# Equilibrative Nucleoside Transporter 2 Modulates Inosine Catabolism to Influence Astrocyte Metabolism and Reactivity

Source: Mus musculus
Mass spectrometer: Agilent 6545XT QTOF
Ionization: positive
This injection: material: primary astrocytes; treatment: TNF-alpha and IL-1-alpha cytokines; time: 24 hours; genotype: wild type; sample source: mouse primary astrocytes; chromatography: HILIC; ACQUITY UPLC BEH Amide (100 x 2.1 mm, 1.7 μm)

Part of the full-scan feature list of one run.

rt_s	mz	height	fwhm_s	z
400	434.260	5.9e2	9	-
400	164.929	4.8e2	78	-
401	129.102	6.2e2	13	-
401	95.060	3.9e2	8	-
402	124.076	4.3e2	3	-
402	463.317	3.1e2	7	-
402	251.982	4.2e2	23	-
404	125.071	3.7e2	52	-
404	157.169	3.6e2	15	-
404	111.044	2.9e2	8	-
405	55.054	5.3e2	65	-
405	205.035	2.9e2	11	-
405	142.122	3.5e2	5	-
405	94.064	3.2e2	4	-
406	123.117	3.4e2	13	-
407	99.099	4.4e2	6	-
407	237.194	2.6e2	3	-
408	262.177	7.3e2	16	-
409	130.142	5.1e2	47	-
409	110.096	7.4e2	174	-
409	263.170	2.7e2	4	-
410	100.076	1.0e3	9	-
410	117.102	8.0e2	7	-
410	111.080	4.9e2	3	-
410	244.148	3.0e2	4	-
410	142.947	3.3e2	5	-
411	157.169	3.0e2	4	-
411	143.118	3.2e2	3	-
412	142.032	3.5e2	9	-
412	113.045	3.0e2	8	-
413	160.901	8.4e2	81	-
413	325.160	4.3e2	6	-
413	140.126	3.5e2	5	-
414	99.099	4.0e2	19	-
415	108.080	3.9e2	35	-
416	159.168	8.4e2	118	-
416	121.040	3.3e2	3	-
416	202.105	3.1e2	5	-
416	291.184	2.7e2	10	-
416	425.362	4.2e2	86	-
416	142.947	3.6e2	6	-
416	199.132	3.5e2	5	-
417	143.089	3.3e2	5	-
417	157.169	2.6e2	3	-
417	127.075	5.1e2	16	-
417	170.117	3.2e2	9	-
417	115.076	3.2e2	8	-
418	124.076	5.3e2	16	-
418	187.144	4.7e2	9	-
418	195.122	3.4e2	17	-
418	391.284	3.0e2	10	-
419	183.102	3.1e2	12	-
420	94.065	2.9e2	5	-
422	124.085	2.9e2	4	-
422	143.117	2.6e2	8	-
422	304.898	3.4e2	15	-
423	123.055	2.9e2	4	-
423	449.357	2.2e2	5	-
423	725.003	5.0e2	4	3
423	147.169	3.9e2	33	-
424	337.141	3.3e2	3	-
424	391.283	2.8e2	5	-
425	195.138	3.8e2	34	-
425	154.086	2.8e2	4	-
425	85.065	2.5e2	4	-
426	105.954	3.8e2	15	-
426	95.060	3.0e2	6	-
426	158.118	2.9e2	4	-
427	299.190	3.3e2	5	-
427	183.102	2.7e2	3	-
427	447.343	3.0e2	2	-
427	111.044	2.6e2	4	-
428	155.070	5.7e2	114	-
428	124.086	3.3e2	4	-
429	375.098	3.2e2	17	-
429	274.212	5.0e2	15	-
431	137.097	3.2e2	9	-
431	123.117	3.2e2	13	-
431	128.126	3.0e2	24	-
431	121.040	3.1e2	9	-
432	203.222	8.4e2	85	-
432	142.142	3.6e2	8	-
432	239.115	3.2e2	3	-
432	135.044	2.7e2	2	-
434	726.222	4.2e2	3	-
434	726.364	4.3e2	3	-
434	337.141	3.3e2	11	-
434	140.126	3.1e2	12	-
435	124.076	6.0e2	6	-
435	726.506	5.9e2	3	-
435	123.055	4.1e2	12	-
435	183.102	4.1e2	11	-
435	195.122	3.3e2	6	-
435	447.343	2.6e2	3	-
437	121.039	3.6e2	4	-
438	156.961	4.1e2	5	-
439	425.362	3.7e2	6	-
439	155.107	2.8e2	4	-
440	73.084	3.5e2	11	-
440	142.142	3.8e2	18	-
